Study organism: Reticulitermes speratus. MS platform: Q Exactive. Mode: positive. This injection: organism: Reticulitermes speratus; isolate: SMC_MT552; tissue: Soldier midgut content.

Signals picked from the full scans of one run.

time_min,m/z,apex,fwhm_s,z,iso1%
33.66,894.608,5.4e4,20,-,-
33.66,838.433,5.2e4,19,-,-
33.66,513.489,4.1e4,11,-,-
33.66,873.548,3.8e4,15,-,-
33.66,575.504,3.3e4,13,-,-
33.66,222.112,3.2e4,46,-,-
33.70,592.471,8.0e4,15,-,-
33.70,726.505,6.2e4,22,-,-
33.70,425.435,5.6e4,8,-,-
33.70,576.496,5.5e4,11,-,-
33.70,442.462,4.7e4,8,-,-
33.70,822.458,4.6e4,13,-,-
33.70,827.505,4.4e4,11,-,-
33.70,388.342,2.9e4,21,-,-
33.70,524.504,2.4e4,13,-,-
33.73,799.604,7.1e4,22,-,-
33.73,792.576,3.1e4,8,-,-
33.73,559.436,2.9e4,8,-,-
33.73,304.195,2.5e4,21,-,-
33.73,262.165,2.2e4,83,-,-
33.77,719.607,1.2e5,22,1,54
33.77,770.572,1.2e5,15,1,47
33.77,850.494,5.9e4,20,1,75
33.77,727.512,5.1e4,15,-,-
33.77,304.230,4.8e4,11,-,-
33.77,872.474,3.0e4,9,-,-
33.77,888.449,2.7e4,11,-,-
33.77,299.089,2.4e4,26,-,-
33.80,484.451,6.4e4,11,-,-
33.80,1192.802,3.3e4,9,-,-
33.80,228.979,2.9e4,70,-,-
33.80,392.994,2.8e4,58,-,-
33.80,377.018,2.2e4,19,-,-
33.80,321.206,2.1e4,11,-,-
33.84,510.452,1.2e5,13,1,38
33.84,518.458,4.6e4,9,-,-
33.84,397.383,4.2e4,9,-,-
33.84,269.063,3.8e4,33,-,-
33.84,539.387,3.5e4,9,-,-
33.84,464.423,2.8e4,15,-,-
